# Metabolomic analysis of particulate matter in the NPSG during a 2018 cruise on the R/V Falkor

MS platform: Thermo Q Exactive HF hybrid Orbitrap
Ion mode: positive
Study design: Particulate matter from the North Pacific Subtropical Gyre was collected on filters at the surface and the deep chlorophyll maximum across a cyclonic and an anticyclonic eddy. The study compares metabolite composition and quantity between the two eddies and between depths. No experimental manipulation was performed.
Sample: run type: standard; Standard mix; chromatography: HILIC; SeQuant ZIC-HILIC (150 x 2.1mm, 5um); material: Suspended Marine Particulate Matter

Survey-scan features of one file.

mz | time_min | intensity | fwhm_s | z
83.015 | 0.09 | 1.4e6 | 3 | -
101.025 | 0.09 | 9.5e5 | 4 | -
231.116 | 0.09 | 8.2e5 | 4 | -
100.040 | 0.09 | 7.6e5 | 4 | -
89.035 | 0.09 | 6.6e5 | 3 | -
75.056 | 0.09 | 4.0e5 | 4 | -
88.051 | 0.09 | 2.9e5 | 3 | -
164.067 | 0.10 | 7.6e6 | 3 | -
74.097 | 0.10 | 6.0e6 | 4 | 1
94.046 | 0.10 | 2.8e6 | 3 | -
141.051 | 0.10 | 2.7e6 | 3 | -
122.007 | 0.10 | 2.7e6 | 3 | -
88.076 | 0.10 | 1.8e6 | 5 | -
139.018 | 0.10 | 1.6e6 | 3 | -
111.092 | 0.10 | 1.4e6 | 3 | -
97.076 | 0.10 | 1.1e6 | 3 | -
166.064 | 0.10 | 1.1e6 | 3 | -
88.113 | 0.10 | 1.1e6 | 4 | -
114.092 | 0.10 | 1.1e6 | 36 | -
139.123 | 0.10 | 9.3e5 | 3 | -
113.108 | 0.10 | 9.2e5 | 4 | -
72.081 | 0.10 | 9.0e5 | 5 | -
120.972 | 0.10 | 8.1e5 | 3 | -
74.061 | 0.10 | 8.0e5 | 7 | -
102.128 | 0.10 | 6.0e5 | 3 | -
100.113 | 0.10 | 5.4e5 | 4 | -
101.108 | 0.10 | 4.9e5 | 3 | -
95.044 | 0.10 | 4.3e5 | 3 | -
99.092 | 0.10 | 4.1e5 | 4 | -
124.004 | 0.10 | 3.9e5 | 3 | -
226.180 | 0.10 | 3.9e5 | 4 | -
90.092 | 0.10 | 3.6e5 | 3 | -
69.045 | 0.10 | 3.5e5 | 3 | -
110.072 | 0.10 | 3.5e5 | 147 | -
125.107 | 0.10 | 3.3e5 | 3 | -
244.191 | 0.10 | 3.0e5 | 4 | -
94.546 | 0.10 | 2.7e5 | 4 | -
128.954 | 0.12 | 1.4e6 | 5 | -
215.070 | 0.12 | 1.2e6 | 4 | -
307.096 | 0.12 | 9.2e5 | 3 | -
62.982 | 0.12 | 5.2e5 | 5 | -
186.944 | 0.12 | 4.1e5 | 6 | -
116.107 | 0.12 | 3.7e5 | 102 | -
138.055 | 0.12 | 3.2e5 | 4 | -
341.103 | 0.14 | 2.7e5 | 18 | -
296.045 | 0.15 | 3.9e6 | 34 | -
61.040 | 0.18 | 1.1e6 | 130 | -
282.279 | 0.18 | 8.9e5 | 124 | 1
269.035 | 0.18 | 5.1e5 | 34 | -
262.165 | 0.20 | 2.7e5 | 443 | -
272.970 | 0.58 | 3.3e5 | 103 | -
87.092 | 0.68 | 3.7e6 | 4 | -
101.071 | 0.68 | 1.5e6 | 4 | -
100.040 | 0.68 | 9.3e5 | 5 | -
111.092 | 0.68 | 8.5e5 | 4 | -
99.056 | 0.68 | 7.5e5 | 4 | -
73.077 | 0.68 | 7.2e5 | 4 | -
98.072 | 0.68 | 7.2e5 | 4 | -
97.076 | 0.68 | 7.1e5 | 4 | -
140.082 | 0.68 | 5.7e5 | 4 | -
85.077 | 0.68 | 5.7e5 | 4 | -
126.066 | 0.68 | 5.3e5 | 10 | -
103.087 | 0.68 | 4.6e5 | 4 | -
128.082 | 0.68 | 4.5e5 | 4 | -
126.103 | 0.68 | 4.3e5 | 4 | -
75.056 | 0.68 | 4.3e5 | 4 | -
113.071 | 0.68 | 4.1e5 | 4 | -
127.087 | 0.68 | 4.0e5 | 4 | -
89.071 | 0.68 | 4.0e5 | 4 | -
112.087 | 0.68 | 3.6e5 | 4 | -
129.066 | 0.68 | 3.2e5 | 4 | -
122.071 | 0.68 | 2.7e5 | 4 | -
72.081 | 1.04 | 4.0e5 | 16 | -
122.097 | 1.15 | 3.8e6 | 537 | -
118.065 | 1.15 | 1.0e6 | 219 | 1
139.075 | 1.15 | 5.7e5 | 107 | -
123.081 | 1.32 | 2.5e6 | 478 | -
312.040 | 1.32 | 2.0e6 | 407 | -
338.341 | 1.52 | 2.5e6 | 124 | 1
325.237 | 1.56 | 7.8e5 | 14 | 1
432.118 | 1.59 | 9.2e5 | 7 | 1
387.180 | 1.59 | 3.1e5 | 9 | 1
404.206 | 1.59 | 3.0e5 | 9 | 1
378.309 | 1.62 | 4.6e5 | 8 | 1
377.302 | 1.62 | 2.8e5 | 16 | -
288.289 | 1.64 | 5.3e5 | 14 | 1
307.227 | 1.64 | 2.9e5 | 16 | 1
316.321 | 1.64 | 2.7e5 | 14 | -
339.253 | 1.65 | 2.9e5 | 9 | 1
228.196 | 1.67 | 4.9e5 | 24 | 1
276.159 | 1.68 | 2.8e5 | 11 | 1
255.159 | 1.70 | 2.7e5 | 12 | -
260.164 | 1.75 | 3.0e6 | 10 | 1
223.096 | 1.75 | 3.9e5 | 21 | -
388.254 | 1.85 | 2.8e5 | 7 | -
135.102 | 1.85 | 2.7e5 | 6 | -
87.092 | 1.87 | 1.4e6 | 4 | -
111.092 | 1.87 | 4.0e5 | 4 | -
73.077 | 1.87 | 3.0e5 | 4 | -
344.228 | 1.88 | 3.2e5 | 6 | -
100.076 | 1.94 | 8.4e5 | 456 | 1
300.201 | 1.94 | 3.3e5 | 6 | -
181.122 | 1.94 | 3.1e5 | 444 | -
151.042 | 1.96 | 8.5e5 | 6 | -
87.045 | 1.96 | 4.5e5 | 7 | -
226.180 | 1.96 | 3.9e5 | 10 | -
244.191 | 1.96 | 2.9e5 | 7 | -
239.149 | 1.99 | 4.4e5 | 7 | -
195.123 | 2.10 | 5.1e5 | 7 | -
138.091 | 2.12 | 3.4e6 | 134 | 1
179.107 | 2.12 | 3.2e5 | 479 | -
171.102 | 2.13 | 3.7e5 | 463 | -
169.086 | 2.15 | 1.6e6 | 131 | 1
111.081 | 2.15 | 1.1e6 | 443 | 1
137.096 | 2.15 | 5.2e5 | 483 | -
231.170 | 2.15 | 4.7e5 | 6 | -
358.260 | 2.15 | 4.1e5 | 5 | 1
155.107 | 2.15 | 3.6e5 | 436 | -
169.050 | 2.15 | 2.7e5 | 7 | -
97.065 | 2.16 | 1.5e6 | 477 | -
183.102 | 2.16 | 8.9e5 | 42 | 1
227.128 | 2.16 | 7.8e5 | 124 | 1
109.065 | 2.16 | 6.7e5 | 462 | -
115.076 | 2.16 | 6.0e5 | 476 | -
139.075 | 2.16 | 6.0e5 | 372 | -
339.243 | 2.16 | 4.7e5 | 4 | 1
153.091 | 2.16 | 4.1e5 | 524 | -
141.091 | 2.16 | 3.9e5 | 436 | -
127.075 | 2.16 | 3.8e5 | 150 | -
165.091 | 2.16 | 3.7e5 | 88 | -
125.060 | 2.16 | 3.3e5 | 487 | -
201.112 | 2.16 | 3.3e5 | 13 | -
167.107 | 2.16 | 3.2e5 | 438 | -
278.160 | 2.16 | 3.1e5 | 443 | -
199.096 | 2.16 | 3.1e5 | 136 | -
308.170 | 2.16 | 3.0e5 | 10 | -
243.123 | 2.16 | 2.7e5 | 134 | -
239.139 | 2.18 | 9.7e5 | 12 | 1
132.102 | 2.18 | 5.0e5 | 9 | -
124.087 | 2.19 | 8.2e5 | 138 | -
125.082 | 2.21 | 2.9e5 | 139 | -
152.071 | 2.29 | 1.3e6 | 17 | 1
124.076 | 2.29 | 2.9e5 | 167 | -
238.107 | 2.33 | 7.6e6 | 15 | 1
298.097 | 2.33 | 4.8e6 | 21 | -
299.101 | 2.38 | 5.4e5 | 21 | -
260.113 | 2.45 | 2.1e6 | 25 | 1
90.038 | 2.45 | 4.2e5 | 27 | -
188.038 | 2.45 | 2.7e5 | 24 | -
118.032 | 2.47 | 7.3e5 | 27 | 1
127.050 | 2.56 | 1.5e6 | 27 | 1
239.175 | 2.67 | 2.7e5 | 35 | -
123.055 | 2.74 | 3.3e5 | 28 | -
355.934 | 3.01 | 2.0e6 | 37 | -
442.869 | 3.01 | 7.2e5 | 22 | -
413.778 | 3.01 | 6.8e5 | 15 | -
444.867 | 3.01 | 6.0e5 | 24 | -
411.780 | 3.01 | 3.9e5 | 15 | -
223.046 | 3.01 | 2.9e5 | 45 | -
144.982 | 3.03 | 2.7e7 | 25 | 1
233.915 | 3.03 | 1.5e7 | 19 | -
235.913 | 3.03 | 1.3e7 | 19 | 1
324.845 | 3.03 | 3.2e6 | 15 | 1
322.847 | 3.03 | 2.4e6 | 16 | -
103.956 | 3.03 | 1.0e6 | 24 | -
192.888 | 3.03 | 5.0e5 | 19 | -
194.886 | 3.03 | 5.0e5 | 18 | -
415.776 | 3.03 | 4.3e5 | 15 | -
234.918 | 3.07 | 8.1e5 | 19 | -
147.984 | 3.07 | 5.7e5 | 24 | -
105.954 | 3.07 | 4.8e5 | 26 | -
353.936 | 3.09 | 4.3e6 | 36 | -
121.966 | 3.09 | 5.2e5 | 25 | -
252.109 | 3.15 | 4.6e6 | 23 | 1
136.062 | 3.15 | 1.4e6 | 24 | 1
76.040 | 3.24 | 6.1e5 | 29 | -
146.081 | 3.29 | 1.7e6 | 29 | -
190.071 | 3.29 | 3.1e5 | 49 | -
124.041 | 3.32 | 7.2e5 | 23 | -
150.112 | 3.33 | 1.0e6 | 23 | 1
83.061 | 3.36 | 1.7e6 | 590 | -
153.074 | 3.36 | 6.5e5 | 20 | 1
171.084 | 3.38 | 9.0e5 | 17 | 1
192.138 | 3.47 | 7.9e5 | 925 | -
139.050 | 3.48 | 3.4e5 | 21 | -
121.040 | 3.51 | 4.2e5 | 23 | -
334.186 | 3.54 | 3.3e5 | 462 | -
318.191 | 3.56 | 2.7e5 | 473 | -
276.196 | 3.68 | 3.8e5 | 483 | -
173.081 | 3.71 | 3.7e5 | 35 | -
123.100 | 3.71 | 3.6e5 | 357 | -
232.154 | 3.74 | 1.2e8 | 32 | 1
250.988 | 3.74 | 1.5e7 | 537 | 1
124.039 | 3.74 | 3.4e6 | 19 | -
85.029 | 3.74 | 5.6e5 | 33 | -
265.003 | 3.83 | 1.1e6 | 477 | -
211.133 | 3.83 | 3.7e5 | 459 | -
273.088 | 3.83 | 3.5e5 | 21 | -
268.104 | 3.84 | 1.5e7 | 21 | 1
136.062 | 4.11 | 1.1e8 | 20 | 1
137.059 | 4.11 | 2.2e6 | 20 | -
386.042 | 4.11 | 1.8e6 | 19 | -
521.097 | 4.12 | 5.1e5 | 12 | -
119.035 | 4.15 | 6.8e5 | 20 | -
447.095 | 4.15 | 4.7e5 | 20 | -
196.083 | 4.38 | 1.3e6 | 24 | 1
132.066 | 4.38 | 9.9e5 | 28 | -
114.066 | 4.38 | 6.7e5 | 18 | -
76.040 | 4.46 | 4.7e5 | 28 | -
154.053 | 4.73 | 1.6e6 | 16 | -
218.139 | 4.75 | 3.4e7 | 27 | 1
92.037 | 4.75 | 1.2e6 | 635 | -
139.058 | 4.75 | 6.5e5 | 18 | -
181.102 | 4.81 | 7.1e5 | 19 | -
126.066 | 4.81 | 2.8e5 | 154 | -
130.159 | 4.81 | 2.8e5 | 273 | -
174.022 | 4.91 | 2.0e6 | 16 | -
118.065 | 5.09 | 9.2e5 | 338 | -
166.086 | 5.11 | 5.8e6 | 23 | 1
120.081 | 5.12 | 5.6e6 | 23 | 1
103.055 | 5.16 | 6.3e5 | 24 | -
223.977 | 5.25 | 3.4e5 | 539 | -
137.046 | 5.31 | 1.8e6 | 23 | 1
232.154 | 5.37 | 2.6e6 | 4 | -
87.092 | 5.37 | 4.0e5 | 4 | -
228.098 | 5.43 | 3.2e5 | 23 | -
232.118 | 5.43 | 2.7e5 | 28 | -
255.091 | 5.49 | 2.1e6 | 22 | 1
285.144 | 5.52 | 8.6e5 | 32 | -
72.081 | 5.57 | 2.9e6 | 19 | 1
90.092 | 5.58 | 4.2e7 | 19 | 1
429.156 | 5.58 | 2.7e5 | 12 | -
144.102 | 5.60 | 1.2e7 | 23 | 1
118.123 | 5.70 | 3.0e5 | 354 | -
76.076 | 5.84 | 1.9e7 | 22 | 1
151.144 | 5.87 | 4.8e5 | 15 | -
127.073 | 5.88 | 2.8e5 | 22 | -
157.097 | 5.90 | 4.2e5 | 25 | -
206.139 | 5.90 | 3.1e5 | 33 | -
60.081 | 5.98 | 1.1e6 | 20 | -
112.051 | 5.99 | 2.7e6 | 19 | -
184.064 | 5.99 | 2.9e5 | 16 | -
117.049 | 6.01 | 6.6e6 | 17 | 1
132.102 | 6.02 | 6.2e6 | 41 | 1
162.112 | 6.02 | 5.8e5 | 25 | -
182.067 | 6.05 | 4.9e5 | 23 | -
123.100 | 6.10 | 3.0e5 | 45 | -
232.154 | 6.16 | 1.3e6 | 4 | -
136.062 | 6.16 | 1.2e6 | 4 | -
218.139 | 6.16 | 8.4e5 | 4 | -
106.087 | 6.17 | 2.9e5 | 32 | -
127.075 | 6.22 | 2.9e5 | 43 | -
179.005 | 6.23 | 5.1e5 | 19 | -
102.128 | 6.23 | 4.3e5 | 23 | -
85.029 | 6.35 | 6.1e5 | 23 | -
209.084 | 6.35 | 3.9e5 | 23 | -
204.123 | 6.38 | 6.9e7 | 22 | 1
336.201 | 6.38 | 3.8e5 | 460 | -
117.756 | 6.40 | 2.7e5 | 14 | -
167.037 | 6.43 | 8.9e5 | 26 | -
118.086 | 6.44 | 2.3e8 | 17 | 1
124.100 | 6.44 | 1.5e7 | 17 | -
119.083 | 6.44 | 8.8e5 | 17 | -
141.066 | 6.44 | 8.5e5 | 19 | -
152.057 | 6.44 | 6.8e5 | 22 | -
123.097 | 6.46 | 3.8e5 | 16 | -
127.075 | 6.50 | 2.8e5 | 147 | -
86.097 | 6.59 | 2.0e6 | 19 | 1
133.099 | 6.63 | 3.1e5 | 18 | -
137.046 | 6.64 | 1.6e6 | 20 | -
269.088 | 6.64 | 3.8e5 | 20 | -
164.057 | 6.70 | 3.1e5 | 17 | -
232.154 | 6.79 | 1.7e6 | 4 | -
218.139 | 6.79 | 8.3e5 | 4 | -
76.076 | 6.79 | 7.2e5 | 4 | -
87.092 | 6.79 | 5.1e5 | 4 | -
160.097 | 6.86 | 7.4e5 | 20 | 1
150.058 | 6.90 | 6.7e6 | 16 | 1
133.032 | 6.92 | 1.6e6 | 16 | 1
104.053 | 6.92 | 4.5e5 | 16 | -
153.077 | 6.96 | 9.4e5 | 16 | 1
152.054 | 6.96 | 2.7e5 | 15 | -
138.055 | 7.01 | 2.0e7 | 16 | 1
130.050 | 7.01 | 7.4e5 | 23 | -
201.025 | 7.01 | 6.0e5 | 15 | -
176.128 | 7.02 | 7.5e5 | 16 | -
168.065 | 7.02 | 4.7e5 | 164 | -
347.145 | 7.04 | 7.6e5 | 16 | 1
186.112 | 7.11 | 2.7e5 | 25 | -
244.093 | 7.13 | 5.6e5 | 16 | 1
112.051 | 7.18 | 1.4e6 | 17 | -
150.022 | 7.27 | 1.0e6 | 24 | -
185.092 | 7.28 | 3.3e5 | 17 | -
170.118 | 7.31 | 5.2e5 | 19 | -
209.084 | 7.31 | 4.7e5 | 16 | -
152.057 | 7.34 | 6.3e6 | 16 | 1
155.054 | 7.36 | 2.4e6 | 16 | 1
94.546 | 7.36 | 2.8e5 | 16 | -
148.060 | 7.39 | 4.5e5 | 23 | -
162.112 | 7.42 | 1.4e7 | 17 | 1
285.144 | 7.42 | 1.9e6 | 17 | 1
266.123 | 7.42 | 1.9e6 | 18 | 1
175.108 | 7.43 | 2.4e6 | 16 | 1
158.081 | 7.43 | 1.1e6 | 17 | -
146.118 | 7.49 | 4.7e5 | 15 | -
104.071 | 7.54 | 4.2e7 | 14 | 1
236.149 | 7.54 | 5.0e6 | 15 | 1
148.097 | 7.54 | 3.1e6 | 16 | -
105.074 | 7.54 | 1.8e6 | 14 | 1
168.069 | 7.54 | 6.5e5 | 14 | -
354.051 | 7.55 | 3.5e5 | 16 | -
121.032 | 7.58 | 2.6e7 | 14 | 1
180.102 | 7.60 | 1.5e6 | 16 | -
165.058 | 7.61 | 4.1e6 | 14 | 1
147.047 | 7.61 | 3.0e6 | 14 | 1
173.092 | 7.61 | 6.5e5 | 15 | -
189.123 | 7.63 | 3.4e5 | 17 | -
166.072 | 7.63 | 2.8e5 | 17 | -
160.097 | 7.64 | 4.9e6 | 18 | 1
139.050 | 7.64 | 6.1e5 | 25 | -
94.546 | 7.64 | 3.2e5 | 14 | -
166.086 | 7.66 | 5.5e5 | 18 | -
122.081 | 7.70 | 1.4e6 | 14 | 1
118.086 | 7.80 | 2.3e7 | 4 | 1
62.061 | 7.80 | 5.6e6 | 535 | -
204.123 | 7.80 | 5.2e6 | 4 | -
212.095 | 7.80 | 4.2e6 | 231 | 1
138.055 | 7.80 | 2.5e6 | 4 | -
232.154 | 7.80 | 2.5e6 | 4 | -
87.092 | 7.80 | 1.8e6 | 4 | -
218.139 | 7.80 | 1.4e6 | 4 | -
171.113 | 7.80 | 1.3e6 | 198 | 1
101.071 | 7.80 | 1.0e6 | 4 | -
144.102 | 7.80 | 8.1e5 | 4 | -
136.062 | 7.80 | 8.1e5 | 4 | -
98.072 | 7.80 | 6.9e5 | 4 | -
103.087 | 7.80 | 5.8e5 | 5 | -
122.006 | 7.80 | 5.1e5 | 110 | 1
129.102 | 7.80 | 4.9e5 | 4 | -
73.077 | 7.80 | 4.8e5 | 4 | -
75.056 | 7.80 | 4.8e5 | 4 | -
126.103 | 7.80 | 4.8e5 | 4 | -
111.092 | 7.80 | 4.5e5 | 4 | -
97.076 | 7.80 | 4.3e5 | 4 | -
89.071 | 7.80 | 3.9e5 | 4 | -
126.066 | 7.80 | 3.9e5 | 97 | -
127.087 | 7.80 | 3.7e5 | 4 | -
130.086 | 7.80 | 3.3e5 | 54 | -
113.071 | 7.80 | 3.1e5 | 4 | -
140.082 | 7.80 | 3.0e5 | 4 | -
112.087 | 7.80 | 3.0e5 | 4 | -
85.077 | 7.80 | 3.0e5 | 3 | -
228.134 | 7.81 | 7.3e5 | 16 | -
72.081 | 7.84 | 1.7e6 | 16 | 1
126.137 | 7.89 | 5.5e5 | 15 | -
204.123 | 7.90 | 1.1e6 | 4 | -
232.154 | 7.90 | 6.4e5 | 4 | -
138.055 | 7.90 | 4.0e5 | 4 | -
218.139 | 7.90 | 3.4e5 | 4 | -
155.081 | 7.98 | 1.4e7 | 13 | 1
178.107 | 8.02 | 5.2e5 | 16 | -
184.956 | 8.13 | 4.9e5 | 20 | 1
366.051 | 8.14 | 6.8e5 | 13 | 1
158.118 | 8.14 | 3.4e5 | 16 | -
284.099 | 8.14 | 2.9e5 | 15 | -
116.071 | 8.16 | 3.0e7 | 14 | 1
225.982 | 8.16 | 8.0e5 | 24 | 1
122.108 | 8.16 | 7.2e5 | 14 | -
186.954 | 8.16 | 5.7e5 | 20 | 1
70.066 | 8.17 | 3.0e6 | 14 | 1
77.110 | 8.17 | 2.7e5 | 14 | -
123.115 | 8.19 | 2.9e6 | 14 | 1
193.089 | 8.25 | 4.0e6 | 14 | 1
131.070 | 8.25 | 1.1e6 | 14 | 1
106.087 | 8.26 | 5.9e5 | 19 | -
152.071 | 8.38 | 1.4e6 | 32 | -
144.102 | 8.40 | 7.4e5 | 14 | 1
303.155 | 8.46 | 4.2e5 | 15 | 1
146.081 | 8.46 | 3.0e5 | 24 | -
199.041 | 8.46 | 2.7e5 | 73 | -
84.012 | 8.50 | 4.1e5 | 119 | -
161.063 | 8.50 | 3.3e5 | 23 | -
100.025 | 8.52 | 1.4e6 | 116 | 1
225.021 | 8.52 | 4.4e5 | 90 | -
140.004 | 8.52 | 4.1e5 | 98 | -
239.021 | 8.52 | 4.0e5 | 83 | -
83.015 | 8.52 | 3.3e5 | 113 | -
158.015 | 8.52 | 2.8e5 | 60 | -
124.041 | 8.54 | 3.5e6 | 127 | 1
142.052 | 8.54 | 4.9e5 | 117 | 1
125.038 | 8.55 | 4.2e6 | 128 | -
143.081 | 8.55 | 2.9e6 | 14 | 1
181.031 | 8.55 | 2.3e6 | 92 | -
166.064 | 8.55 | 1.4e6 | 126 | -
166.086 | 8.58 | 1.1e6 | 14 | 1
132.102 | 8.61 | 4.2e7 | 14 | 1
164.067 | 8.61 | 9.6e6 | 119 | 1
183.028 | 8.61 | 6.7e5 | 91 | -
123.040 | 8.62 | 2.8e7 | 127 | 1
295.129 | 8.62 | 3.3e6 | 15 | 1
